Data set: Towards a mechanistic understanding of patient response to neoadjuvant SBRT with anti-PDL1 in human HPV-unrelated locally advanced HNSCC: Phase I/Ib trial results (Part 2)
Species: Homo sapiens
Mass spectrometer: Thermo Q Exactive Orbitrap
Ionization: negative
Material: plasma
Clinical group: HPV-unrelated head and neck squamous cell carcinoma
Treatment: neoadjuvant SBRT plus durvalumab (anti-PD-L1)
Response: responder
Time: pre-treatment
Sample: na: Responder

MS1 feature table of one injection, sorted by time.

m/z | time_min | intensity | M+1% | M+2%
149.054 | 0.06 | 4.4e3 | - | -
130.086 | 0.06 | 3.5e3 | - | -
102.001 | 0.06 | 4.2e3 | - | -
175.950 | 0.07 | 3.9e3 | - | -
203.057 | 0.09 | 4.6e3 | - | -
96.031 | 0.09 | 3.9e3 | - | -
203.947 | 0.10 | 7.4e3 | - | -
129.988 | 0.10 | 6.2e3 | - | -
276.919 | 0.10 | 5.9e3 | - | -
217.962 | 0.10 | 5.6e3 | - | -
144.044 | 0.10 | 4.9e3 | - | -
294.940 | 0.11 | 6.0e3 | - | -
290.775 | 0.11 | 4.0e3 | - | -
195.810 | 0.12 | 5.3e4 | - | -
160.953 | 0.12 | 3.6e4 | - | -
218.959 | 0.12 | 2.7e4 | - | -
221.946 | 0.12 | 1.1e4 | - | -
207.967 | 0.12 | 9.8e3 | - | -
235.962 | 0.12 | 9.7e3 | - | -
193.951 | 0.12 | 9.2e3 | - | -
145.941 | 0.12 | 9.1e3 | - | -
189.931 | 0.12 | 8.0e3 | - | -
201.801 | 0.12 | 8.0e3 | - | -
103.919 | 0.12 | 7.8e3 | - | -
177.844 | 0.12 | 5.4e3 | - | -
197.807 | 0.13 | 6.4e4 | - | -
146.937 | 0.13 | 5.8e4 | - | -
190.928 | 0.13 | 4.0e4 | - | -
204.943 | 0.13 | 3.9e4 | - | -
199.804 | 0.13 | 3.3e4 | - | -
232.975 | 0.13 | 1.9e4 | - | -
174.968 | 0.13 | 1.8e4 | - | -
257.819 | 0.13 | 1.6e4 | - | -
207.931 | 0.13 | 9.3e3 | - | -
102.947 | 0.13 | 9.1e3 | - | -
272.899 | 0.13 | 7.4e3 | - | -
179.935 | 0.13 | 7.3e3 | - | -
212.915 | 0.13 | 6.1e3 | - | -
249.978 | 0.13 | 6.0e3 | - | -
116.963 | 0.13 | 5.7e3 | - | -
254.926 | 0.13 | 4.6e3 | - | -
202.909 | 0.13 | 4.3e3 | - | -
240.910 | 0.14 | 1.8e4 | - | -
179.841 | 0.14 | 6.0e3 | - | -
133.014 | 0.14 | 4.2e3 | - | -
108.922 | 0.16 | 4.1e3 | - | -
255.822 | 0.16 | 1.7e4 | - | -
138.889 | 0.16 | 7.1e3 | - | -
162.838 | 0.16 | 6.9e3 | - | -
160.841 | 0.16 | 6.9e3 | - | -
177.077 | 0.16 | 6.1e3 | - | -
116.070 | 0.16 | 5.2e3 | - | -
126.944 | 0.17 | 4.8e3 | - | -
180.859 | 0.18 | 5.9e3 | - | -
134.023 | 0.20 | 3.7e3 | - | -
106.003 | 0.21 | 5.4e3 | - | -
132.943 | 0.21 | 4.4e3 | - | -
92.927 | 0.21 | 8.9e3 | - | -
125.059 | 0.21 | 6.0e3 | - | -
154.050 | 0.21 | 5.6e3 | - | -
146.996 | 0.21 | 4.5e3 | - | -
150.001 | 0.21 | 4.4e3 | - | -
118.925 | 0.22 | 2.6e4 | - | -
180.972 | 0.22 | 5.7e3 | - | -
169.122 | 0.22 | 5.4e3 | - | -
148.938 | 0.22 | 4.2e3 | - | -
202.949 | 0.23 | 5.8e3 | - | -
112.026 | 0.23 | 5.7e3 | - | -
154.013 | 0.23 | 5.2e3 | - | -
125.023 | 0.23 | 4.9e3 | - | -
147.055 | 0.23 | 4.6e3 | - | -
92.927 | 0.25 | 9.7e3 | - | -
190.887 | 0.25 | 5.5e3 | - | -
348.998 | 0.25 | 4.3e3 | - | -
131.035 | 0.26 | 1.3e4 | - | -
133.014 | 0.26 | 6.5e3 | - | -
161.947 | 0.26 | 4.8e3 | - | -
201.025 | 0.27 | 2.3e4 | - | -
203.092 | 0.28 | 5.6e3 | - | -
239.077 | 0.28 | 4.4e3 | - | -
222.976 | 0.29 | 5.5e3 | - | -
158.977 | 0.30 | 1.7e5 | 12 | -
172.993 | 0.30 | 1.1e5 | - | -
187.009 | 0.30 | 5.3e4 | 11 | -
130.982 | 0.30 | 5.2e4 | - | -
118.926 | 0.30 | 2.6e4 | - | -
144.998 | 0.30 | 2.3e4 | - | -
256.959 | 0.30 | 2.1e4 | - | -
208.960 | 0.30 | 1.7e4 | - | -
276.919 | 0.30 | 1.3e4 | - | -
102.987 | 0.30 | 1.1e4 | - | -
302.952 | 0.30 | 7.5e3 | - | -
108.936 | 0.30 | 7.4e3 | - | -
189.966 | 0.30 | 6.2e3 | - | -
259.816 | 0.30 | 6.1e3 | - | -
183.102 | 0.30 | 5.9e3 | - | -
120.923 | 0.30 | 5.5e3 | - | -
91.920 | 0.30 | 5.4e3 | - | -
119.961 | 0.30 | 4.9e3 | - | -
120.953 | 0.30 | 4.9e3 | - | -
116.963 | 0.30 | 4.4e3 | - | -
318.929 | 0.31 | 1.7e4 | - | -
148.948 | 0.31 | 1.0e4 | - | -
92.928 | 0.31 | 9.8e3 | - | -
260.941 | 0.31 | 7.0e3 | - | -
226.965 | 0.31 | 6.8e3 | - | -
175.950 | 0.31 | 6.3e3 | - | -
202.949 | 0.31 | 5.9e3 | - | -
100.014 | 0.31 | 5.9e3 | - | -
270.975 | 0.31 | 5.8e3 | - | -
106.016 | 0.32 | 5.3e3 | - | -
126.864 | 0.32 | 4.2e3 | - | -
112.026 | 0.35 | 5.2e3 | - | -
189.974 | 0.36 | 3.2e4 | - | -
235.973 | 0.36 | 3.1e4 | - | -
118.925 | 0.36 | 2.7e4 | - | -
166.923 | 0.36 | 2.6e4 | - | -
89.924 | 0.36 | 1.1e4 | - | -
189.006 | 0.36 | 9.4e3 | - | -
121.941 | 0.36 | 8.7e3 | - | -
322.887 | 0.36 | 8.0e3 | - | -
119.034 | 0.36 | 7.9e3 | - | -
197.903 | 0.36 | 7.3e3 | - | -
171.955 | 0.36 | 6.5e3 | - | -
295.889 | 0.36 | 6.3e3 | - | -
138.889 | 0.36 | 6.1e3 | - | -
153.867 | 0.36 | 6.1e3 | - | -
282.936 | 0.36 | 6.1e3 | - | -
162.838 | 0.36 | 6.0e3 | - | -
154.897 | 0.36 | 6.0e3 | - | -
132.943 | 0.36 | 5.9e3 | - | -
332.945 | 0.36 | 5.9e3 | - | -
187.987 | 0.36 | 5.7e3 | - | -
169.122 | 0.36 | 5.2e3 | - | -
128.009 | 0.36 | 5.2e3 | - | -
231.123 | 0.36 | 5.0e3 | - | -
134.071 | 0.36 | 4.9e3 | - | -
303.952 | 0.36 | 4.7e3 | - | -
133.014 | 0.36 | 4.7e3 | - | -
129.988 | 0.36 | 4.6e3 | - | -
116.042 | 0.36 | 4.6e3 | - | -
164.926 | 0.37 | 8.1e4 | - | -
288.936 | 0.37 | 8.0e3 | - | -
149.060 | 0.37 | 7.2e3 | - | -
86.006 | 0.37 | 6.8e3 | - | -
176.969 | 0.37 | 6.5e3 | - | -
99.007 | 0.37 | 1.2e4 | - | -
196.905 | 0.37 | 7.3e3 | - | -
294.892 | 0.37 | 4.9e3 | - | -
150.001 | 0.37 | 4.7e3 | - | -
192.964 | 0.38 | 1.6e4 | - | -
293.943 | 0.38 | 5.3e3 | - | -
144.019 | 0.39 | 6.2e3 | - | -
148.014 | 0.39 | 5.3e3 | - | -
290.935 | 0.40 | 6.7e3 | - | -
106.003 | 0.40 | 6.7e3 | - | -
83.995 | 0.40 | 6.4e3 | - | -
102.001 | 0.40 | 6.1e3 | - | -
100.014 | 0.40 | 5.5e3 | - | -
166.025 | 0.40 | 4.5e3 | - | -
127.872 | 0.40 | 3.9e3 | - | -
107.925 | 0.41 | 1.0e4 | - | -
323.884 | 0.41 | 6.5e3 | - | -
151.951 | 0.41 | 6.0e3 | - | -
151.025 | 0.41 | 5.7e3 | - | -
131.983 | 0.41 | 5.3e3 | - | -
96.027 | 0.41 | 4.8e3 | - | -
240.871 | 0.41 | 4.7e3 | - | -
123.007 | 0.41 | 4.4e3 | - | -
199.920 | 0.41 | 4.2e3 | - | -
131.035 | 0.42 | 1.2e4 | - | -
79.016 | 0.42 | 8.4e3 | - | -
202.949 | 0.42 | 5.2e3 | - | -
147.019 | 0.42 | 5.2e3 | - | -
146.922 | 0.46 | 6.6e4 | - | -
193.926 | 0.46 | 4.9e4 | - | -
160.938 | 0.46 | 4.8e4 | - | -
192.928 | 0.46 | 4.5e4 | - | -
221.957 | 0.46 | 3.1e4 | - | -
91.930 | 0.46 | 2.7e4 | - | -
147.920 | 0.46 | 1.8e4 | - | -
243.909 | 0.46 | 1.6e4 | - | -
236.971 | 0.46 | 1.5e4 | - | -
208.939 | 0.46 | 1.5e4 | - | -
92.928 | 0.46 | 1.5e4 | - | -
191.946 | 0.46 | 1.1e4 | - | -
222.955 | 0.46 | 1.1e4 | - | -
180.939 | 0.46 | 9.9e3 | - | -
147.963 | 0.46 | 9.3e3 | - | -
165.931 | 0.46 | 7.9e3 | - | -
148.938 | 0.46 | 7.5e3 | - | -
139.907 | 0.46 | 6.4e3 | - | -
101.974 | 0.46 | 6.3e3 | - | -
176.046 | 0.46 | 6.3e3 | - | -
119.961 | 0.46 | 6.2e3 | - | -
126.864 | 0.46 | 6.1e3 | - | -
153.913 | 0.46 | 6.1e3 | - | -
274.932 | 0.46 | 6.0e3 | - | -
179.935 | 0.46 | 5.9e3 | - | -
124.954 | 0.46 | 5.9e3 | - | -
112.050 | 0.46 | 5.6e3 | - | -
183.897 | 0.46 | 5.3e3 | - | -
167.056 | 0.46 | 5.1e3 | - | -
146.071 | 0.46 | 5.1e3 | - | -
126.944 | 0.46 | 5.0e3 | - | -
139.039 | 0.46 | 4.8e3 | - | -
259.816 | 0.46 | 4.7e3 | - | -
174.863 | 0.46 | 4.7e3 | - | -
91.029 | 0.47 | 1.7e5 | - | -
177.967 | 0.47 | 4.2e4 | - | -
234.975 | 0.47 | 4.1e4 | - | -
242.943 | 0.47 | 3.7e4 | - | -
207.941 | 0.47 | 3.0e4 | - | -
220.960 | 0.47 | 2.7e4 | - | -
162.933 | 0.47 | 2.0e4 | - | -
304.914 | 0.47 | 1.9e4 | - | -
246.886 | 0.47 | 1.2e4 | - | -
204.966 | 0.47 | 1.0e4 | - | -
261.914 | 0.47 | 7.0e3 | - | -
336.902 | 0.47 | 6.6e3 | - | -
120.923 | 0.47 | 6.1e3 | - | -
129.018 | 0.47 | 5.9e3 | - | -
167.045 | 0.47 | 5.8e3 | - | -
116.948 | 0.47 | 5.4e3 | - | -
140.070 | 0.47 | 4.9e3 | - | -
337.900 | 0.47 | 4.9e3 | - | -
76.011 | 0.47 | 4.7e3 | - | -
197.903 | 0.48 | 7.7e3 | - | -
153.066 | 0.48 | 5.6e3 | - | -
207.105 | 0.48 | 5.5e3 | - | -
119.033 | 0.48 | 5.1e3 | - | -
156.029 | 0.48 | 4.1e3 | - | -
136.893 | 0.48 | 9.1e3 | - | -
102.932 | 0.49 | 9.2e3 | - | -
161.937 | 0.49 | 5.4e3 | - | -
146.996 | 0.49 | 4.3e3 | - | -
148.918 | 0.50 | 2.3e4 | - | -
194.923 | 0.50 | 1.5e4 | - | -
108.923 | 0.50 | 8.7e3 | - | -
66.016 | 0.50 | 6.7e3 | - | -
128.958 | 0.50 | 6.5e3 | - | -
109.014 | 0.50 | 6.4e3 | - | -
108.027 | 0.50 | 6.0e3 | - | -
125.054 | 0.50 | 5.4e3 | - | -
91.920 | 0.50 | 4.9e3 | - | -
149.936 | 0.51 | 6.8e4 | - | -
90.932 | 0.51 | 4.7e4 | - | -
106.927 | 0.51 | 1.7e4 | - | -
92.928 | 0.51 | 1.4e4 | - | -
131.035 | 0.51 | 1.0e4 | - | -
118.927 | 0.51 | 9.9e3 | - | -
118.926 | 0.52 | 2.5e4 | - | -
176.949 | 0.52 | 8.6e3 | - | -
161.947 | 0.52 | 5.2e3 | - | -
280.526 | 0.53 | 5.8e4 | - | -
324.499 | 0.53 | 5.2e4 | - | -
281.035 | 0.54 | 6.1e4 | 42 | -
280.028 | 0.54 | 6.1e4 | - | -
969.131 | 0.55 | 1.5e5 | - | -
605.157 | 0.55 | 1.4e5 | - | -
88.038 | 0.55 | 1.4e5 | - | -
174.496 | 0.55 | 1.3e5 | - | -
304.000 | 0.55 | 7.1e4 | - | -
175.993 | 0.55 | 6.9e4 | - | -
268.081 | 0.56 | 1.9e5 | - | -
171.498 | 0.56 | 1.7e5 | - | -
660.071 | 0.56 | 1.2e5 | - | -
627.090 | 0.56 | 1.1e5 | - | -
290.077 | 0.56 | 1.1e5 | - | -
645.089 | 0.56 | 5.7e4 | - | -
300.006 | 0.56 | 4.9e4 | - | -
252.067 | 0.56 | 1.9e5 | - | -
230.072 | 0.56 | 9.6e4 | - | -
625.113 | 0.56 | 9.4e4 | - | -
195.561 | 0.57 | 1.1e5 | - | -
253.076 | 0.57 | 1.1e5 | - | -
256.001 | 0.57 | 1.2e5 | - | -
934.185 | 0.57 | 7.3e4 | - | -
875.263 | 0.58 | 1.5e5 | - | -
87.030 | 0.60 | 1.6e5 | - | -
72.896 | 0.60 | 1.9e5 | - | -
224.065 | 0.61 | 1.8e5 | - | -
214.003 | 0.61 | 1.6e5 | - | -
254.981 | 0.61 | 1.9e5 | - | -
176.001 | 0.61 | 1.9e5 | - | -
231.062 | 0.61 | 1.7e5 | - | -
171.019 | 0.61 | 1.5e5 | - | -
369.983 | 0.63 | 1.7e5 | - | -
73.028 | 0.63 | 1.6e5 | - | -
366.985 | 0.63 | 1.2e5 | - | -
107.024 | 0.63 | 1.2e5 | - | -
96.008 | 0.63 | 1.1e5 | - | -
110.035 | 0.63 | 1.0e5 | - | -
140.045 | 0.63 | 7.8e4 | - | -
187.876 | 0.64 | 1.6e5 | - | -
244.897 | 0.64 | 1.5e5 | - | -
84.008 | 0.64 | 1.4e5 | - | -
230.900 | 0.65 | 1.6e5 | - | -
174.930 | 0.65 | 1.4e5 | - | -
310.906 | 0.65 | 1.9e5 | - | -
256.934 | 0.65 | 1.8e5 | - | -
244.915 | 0.65 | 1.6e5 | - | -
103.951 | 0.65 | 1.4e5 | - | -
100.998 | 0.66 | 1.9e5 | - | -
292.987 | 0.66 | 1.8e5 | - | -
430.969 | 0.66 | 1.6e5 | - | -
298.932 | 0.66 | 1.5e5 | - | -
125.034 | 0.66 | 1.5e5 | - | -
404.979 | 0.66 | 1.4e5 | - | -
380.935 | 0.66 | 1.2e5 | - | -
374.989 | 0.66 | 1.2e5 | - | -
120.926 | 0.66 | 1.2e5 | - | -
133.049 | 0.66 | 1.0e5 | - | -
148.050 | 0.66 | 9.0e4 | - | -
336.992 | 0.66 | 1.9e5 | - | -
269.088 | 0.66 | 1.8e5 | - | -
296.952 | 0.66 | 1.8e5 | - | -
350.924 | 0.66 | 1.8e5 | - | -
172.022 | 0.66 | 1.7e5 | - | -
191.994 | 0.66 | 1.7e5 | - | -
433.010 | 0.66 | 1.6e5 | - | -
322.976 | 0.66 | 1.5e5 | - | -
142.011 | 0.66 | 1.5e5 | - | -
285.989 | 0.66 | 1.5e5 | - | -
320.934 | 0.66 | 1.5e5 | - | -
380.914 | 0.66 | 1.4e5 | - | -
514.929 | 0.66 | 1.3e5 | - | -
260.976 | 0.66 | 1.3e5 | - | -
266.076 | 0.66 | 1.3e5 | - | -
416.954 | 0.66 | 1.2e5 | - | -
432.927 | 0.66 | 1.1e5 | - | -
320.034 | 0.66 | 1.0e5 | - | -
271.007 | 0.66 | 9.9e4 | - | -
142.899 | 0.66 | 9.2e4 | - | -
530.905 | 0.66 | 9.2e4 | - | -
544.920 | 0.66 | 8.7e4 | - | -
336.947 | 0.66 | 8.6e4 | - | -
134.034 | 0.66 | 8.6e4 | - | -
84.989 | 0.66 | 8.1e4 | - | -
380.953 | 0.66 | 8.0e4 | - | -
366.898 | 0.66 | 6.5e4 | - | -
485.003 | 0.67 | 1.9e5 | - | -
151.060 | 0.67 | 1.6e5 | - | -
341.109 | 0.67 | 1.5e5 | - | -
268.942 | 0.67 | 1.5e5 | - | -
387.114 | 0.67 | 1.4e5 | - | -
418.974 | 0.67 | 1.4e5 | - | -
158.988 | 0.67 | 1.4e5 | - | -
99.005 | 0.67 | 1.4e5 | - | -
537.016 | 0.67 | 1.4e5 | - | -
336.971 | 0.67 | 1.3e5 | - | -
567.006 | 0.67 | 9.8e4 | - | -
336.909 | 0.67 | 9.4e4 | - | -
448.902 | 0.67 | 7.5e4 | - | -
137.034 | 0.67 | 7.4e4 | - | -
236.065 | 0.67 | 1.6e5 | - | -
568.964 | 0.67 | 1.4e5 | - | -
172.014 | 0.67 | 1.4e5 | - | -
177.033 | 0.67 | 1.3e5 | - | -
277.995 | 0.67 | 1.3e5 | - | -
253.809 | 0.67 | 1.3e5 | - | -
142.050 | 0.67 | 9.5e4 | - | -
650.968 | 0.67 | 9.3e4 | - | -
551.032 | 0.67 | 6.0e4 | - | -
334.050 | 0.68 | 1.9e5 | - | -
168.077 | 0.68 | 1.4e5 | - | -
252.046 | 0.68 | 1.2e5 | - | -
173.092 | 0.68 | 1.1e5 | - | -
113.023 | 0.68 | 1.0e5 | - | -
500.977 | 0.68 | 9.9e4 | - | -
147.065 | 0.68 | 9.6e4 | - | -
143.070 | 0.68 | 7.9e4 | - | -
143.977 | 0.68 | 5.4e4 | - | -
540.974 | 0.68 | 4.6e4 | - | -
239.076 | 0.69 | 1.2e5 | - | -
187.097 | 0.69 | 9.1e4 | - | -
430.068 | 0.69 | 8.6e4 | - | -
165.041 | 0.69 | 1.3e5 | - | -
100.932 | 0.69 | 1.2e5 | - | -
130.943 | 0.69 | 1.1e5 | - | -
147.044 | 0.69 | 5.2e4 | - | -
622.936 | 0.71 | 1.7e5 | 14 | -
636.952 | 0.71 | 1.4e5 | - | -
620.978 | 0.71 | 1.3e5 | 19 | -
704.939 | 0.71 | 1.2e5 | - | -
638.910 | 0.71 | 1.1e5 | - | -
227.101 | 0.71 | 9.6e4 | - | -
488.920 | 0.71 | 9.3e4 | - | -
718.955 | 0.71 | 8.4e4 | - | -
702.981 | 0.71 | 8.1e4 | - | -
474.904 | 0.71 | 7.7e4 | - | -
720.913 | 0.71 | 7.6e4 | - | -
406.916 | 0.71 | 7.6e4 | - | -
584.938 | 0.71 | 7.5e4 | - | -
576.973 | 0.71 | 7.4e4 | - | -
389.988 | 0.71 | 7.2e4 | - | -
652.926 | 0.71 | 6.7e4 | - | -
786.942 | 0.71 | 6.4e4 | - | -
420.932 | 0.71 | 6.3e4 | - | -
772.926 | 0.71 | 6.0e4 | - | -
